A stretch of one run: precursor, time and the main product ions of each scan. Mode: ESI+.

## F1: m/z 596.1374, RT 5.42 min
# ProductMz,relative abundance
429.0910,0.13
356.0786,0.27
341.0328,0.06
298.1047,0.22
297.1040,0.22
282.0567,1.00
281.0551,0.63
207.0319,0.09
104.1085,0.19

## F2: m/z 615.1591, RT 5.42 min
# ProductMz,relative abundance
615.1619,1.00
613.2111,0.04
598.1654,0.03
598.1425,0.05
598.0995,0.06
580.3737,0.03
401.9706,0.03
373.0803,0.02
371.1125,0.03
358.0886,0.06
358.0680,0.22
358.0458,0.02
357.0664,0.42
356.0707,0.26
355.0709,0.19
300.0776,0.08
300.0663,0.04
299.0813,0.15
298.0792,0.18
297.0856,0.11
284.0457,0.20
283.0746,0.03
283.0470,0.31
282.0496,0.33
281.0695,0.03
281.0492,0.19
269.0276,0.03
268.9965,0.08
268.0029,0.08
225.0520,0.06
224.0637,0.06
223.0693,0.14
223.0577,0.04
209.0317,0.09
208.0312,0.04
207.0343,0.05

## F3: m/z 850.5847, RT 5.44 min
# ProductMz,relative abundance
850.5936,1.00
832.6154,0.02
832.5817,0.16
820.5014,0.01
819.5011,0.01
792.5713,0.01
791.5223,0.14
790.5043,0.16
765.5462,0.01
712.5465,0.02
667.5531,0.02
667.5182,0.05
667.4717,0.02
508.4926,0.01
184.0734,0.04

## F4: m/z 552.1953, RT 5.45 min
# ProductMz,relative abundance
535.1454,0.08
445.1203,0.11
445.0980,0.05
371.0984,0.86
355.0678,1.00
341.0164,0.16
297.0786,0.09
281.0497,0.25
267.0180,0.05
266.9938,0.13
239.0988,0.13
223.0601,0.13
221.0795,0.21
207.0308,0.13

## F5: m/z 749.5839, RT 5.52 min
# ProductMz,relative abundance
690.4851,1.00
566.4866,0.62
450.3003,0.07
184.0725,0.06

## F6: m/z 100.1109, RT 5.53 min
# ProductMz,relative abundance
100.1130,0.96
83.0858,1.00
58.0672,0.04
55.0572,0.99

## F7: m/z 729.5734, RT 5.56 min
# ProductMz,relative abundance
729.5814,1.00
711.5803,0.02
186.0786,0.02
185.0765,0.09
184.0722,0.29

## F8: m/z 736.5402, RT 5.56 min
# ProductMz,relative abundance
736.5352,1.00
701.5872,0.02
677.4636,0.03
654.3337,0.02
595.5312,0.02
595.4695,0.48
553.4731,0.05
547.4753,0.03
184.0681,0.03

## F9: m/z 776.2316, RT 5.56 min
# ProductMz,relative abundance
776.2302,1.00
741.1933,0.30
519.1382,0.11
503.1075,0.29
445.1196,0.42
429.0891,0.41
415.0371,0.06
389.1104,0.06
371.1010,0.69
355.0700,0.68
341.0176,0.30
297.0828,0.12
281.0513,0.34
266.9984,0.14
223.0633,0.13
207.0321,0.04
147.0644,0.03

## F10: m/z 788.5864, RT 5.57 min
# ProductMz,relative abundance
788.5854,0.35
730.5347,1.00
184.0741,0.13

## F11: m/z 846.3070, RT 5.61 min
# ProductMz,relative abundance
846.3090,1.00
814.9705,0.07
787.5204,0.30
786.5482,0.24
780.5529,0.07
761.5743,0.11
663.5117,0.32
223.0651,0.06
184.0746,0.30
88.1133,0.28

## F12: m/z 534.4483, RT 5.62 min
# ProductMz,relative abundance
534.4417,1.00
397.0288,0.21
100.1084,0.05
88.1136,0.41

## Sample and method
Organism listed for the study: Homo sapiens
Study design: Obese subfertile women underwent a very low energy diet with liquid meal replacement or standard dietary counseling and education. Plasma was profiled before and after the intervention to assess metabolic effects of weight reduction.
Title: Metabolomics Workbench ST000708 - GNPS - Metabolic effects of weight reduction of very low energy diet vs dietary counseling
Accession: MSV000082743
